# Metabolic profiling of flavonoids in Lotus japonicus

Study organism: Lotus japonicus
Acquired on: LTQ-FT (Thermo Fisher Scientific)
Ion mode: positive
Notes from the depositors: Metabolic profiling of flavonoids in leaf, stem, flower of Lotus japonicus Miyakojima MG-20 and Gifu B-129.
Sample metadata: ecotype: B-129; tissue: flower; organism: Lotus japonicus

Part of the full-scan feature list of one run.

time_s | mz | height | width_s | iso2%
2356 | 721.1297 | 2.7e4 | 12 | -
2356 | 1159.1877 | 1.9e4 | 11 | -
2357 | 1103.6610 | 4.2e4 | 5 | -
2357 | 250.2095 | 4.2e4 | 3 | -
2358 | 378.0350 | 7.3e4 | 16 | -
2358 | 858.2086 | 3.0e4 | 14 | -
2358 | 579.1538 | 2.9e4 | 14 | -
2359 | 541.2843 | 2.8e4 | 3 | -
2359 | 580.0973 | 9.5e4 | 11 | -
2359 | 720.1263 | 8.8e4 | 11 | -
2359 | 895.1011 | 8.5e4 | 13 | -
2359 | 583.1058 | 8.1e4 | 13 | -
2359 | 298.0920 | 7.8e4 | 15 | -
2359 | 615.0431 | 5.2e4 | 14 | -
2359 | 303.0474 | 3.9e4 | 7 | -
2359 | 623.0372 | 2.9e4 | 12 | -
2359 | 885.1458 | 2.3e4 | 13 | -
2359 | 894.0926 | 2.1e4 | 15 | -
2359 | 304.6406 | 1.7e4 | 11 | -
2360 | 266.2324 | 2.6e4 | 4 | -
2361 | 540.6105 | 5.2e4 | 3 | -
2361 | 879.1287 | 9.3e4 | 16 | -
2361 | 599.0712 | 2.9e4 | 13 | -
2361 | 846.2660 | 2.8e4 | 10 | -
2362 | 578.1504 | 1.0e5 | 15 | -
2362 | 376.0380 | 7.7e4 | 28 | -
2364 | 249.2059 | 3.8e4 | 7 | -
2364 | 1101.6548 | 2.8e4 | 9 | -
2364 | 965.1955 | 2.0e4 | 7 | -
2364 | 1104.7054 | 1.9e4 | 52 | -
2365 | 266.2324 | 3.1e4 | 5 | -
2365 | 435.0921 | 2.3e4 | 11 | -
2365 | 240.0605 | 1.7e4 | 5 | -
2365 | 502.0935 | 4.8e4 | 5 | -
2366 | 813.0958 | 4.6e4 | 10 | -
2366 | 821.0900 | 3.9e4 | 9 | 65
2366 | 1077.1818 | 3.4e4 | 8 | -
2366 | 781.1589 | 1.9e4 | 9 | -
2366 | 271.1878 | 2.3e4 | 6 | -
2367 | 489.6063 | 2.9e4 | 7 | -
2367 | 1019.1436 | 2.5e4 | 7 | -
2367 | 976.7046 | 2.2e4 | 5 | -
2367 | 380.0319 | 2.0e4 | 5 | -
2368 | 239.5592 | 1.1e5 | 10 | -
2368 | 1011.1486 | 4.2e4 | 8 | -
2368 | 1275.2340 | 3.0e4 | 7 | -
2368 | 814.0990 | 1.9e4 | 8 | -
2369 | 810.3898 | 3.5e4 | 4 | -
2369 | 976.2030 | 2.3e4 | 7 | -
2370 | 249.2059 | 3.9e4 | 12 | -
2372 | 540.6116 | 2.5e4 | 4 | -
2372 | 667.2973 | 5.4e4 | 12 | -
2372 | 271.1878 | 3.3e4 | 7 | -
2372 | 783.0857 | 1.8e4 | 7 | -
2373 | 746.3072 | 3.7e4 | 9 | -
2373 | 981.1380 | 3.2e4 | 8 | -
2374 | 707.1369 | 1.8e4 | 7 | -
2375 | 931.1875 | 2.9e4 | 7 | -
2375 | 472.0930 | 2.8e4 | 18 | -
2375 | 225.0555 | 2.8e4 | 5 | -
2375 | 287.0544 | 2.1e4 | 4 | -
2375 | 520.2322 | 2.1e4 | 36 | -
2375 | 668.3003 | 2.0e4 | 8 | -
2375 | 746.3438 | 1.9e4 | 9 | -
2375 | 711.2703 | 1.7e4 | 6 | -
2376 | 378.0350 | 7.5e4 | 17 | -
2376 | 816.9847 | 6.9e4 | 17 | -
2376 | 487.0636 | 2.1e4 | 15 | -
2376 | 815.9913 | 2.1e4 | 15 | -
2377 | 935.1661 | 3.0e4 | 10 | -
2377 | 449.1176 | 2.7e4 | 14 | -
2377 | 953.1331 | 2.1e4 | 12 | -
2377 | 819.9853 | 1.8e4 | 12 | -
2377 | 1141.6562 | 1.8e4 | 4 | -
2378 | 814.9879 | 6.6e4 | 17 | -
2378 | 962.1206 | 2.3e4 | 11 | -
2378 | 817.9885 | 2.2e4 | 17 | -
2378 | 964.1207 | 1.6e4 | 8 | -
2379 | 914.2348 | 1.1e5 | 10 | 16
2379 | 951.1272 | 1.1e5 | 11 | -
2379 | 692.1308 | 8.6e4 | 12 | -
2379 | 916.1817 | 8.3e4 | 9 | -
2379 | 959.1215 | 7.7e4 | 11 | 47
2379 | 249.2058 | 4.3e4 | 3 | -
2379 | 225.0555 | 3.4e4 | 7 | -
2379 | 812.9905 | 3.3e4 | 13 | -
2379 | 920.1651 | 2.7e4 | 13 | -
2379 | 468.0812 | 2.7e4 | 12 | -
2379 | 380.0321 | 2.6e4 | 42 | -
2379 | 287.0549 | 2.5e4 | 8 | -
2379 | 1101.6547 | 2.2e4 | 7 | -
2379 | 820.9788 | 1.7e4 | 13 | -
2380 | 459.5958 | 5.0e4 | 13 | -
2380 | 963.1173 | 3.1e4 | 11 | -
2380 | 917.6866 | 2.2e4 | 7 | -
2380 | 1140.2318 | 2.1e4 | 7 | -
2380 | 1126.6439 | 2.1e4 | 3 | -
2380 | 1399.2264 | 1.7e4 | 4 | -
2380 | 692.6332 | 6.0e4 | 12 | -
2380 | 1057.3808 | 5.1e4 | 12 | 25
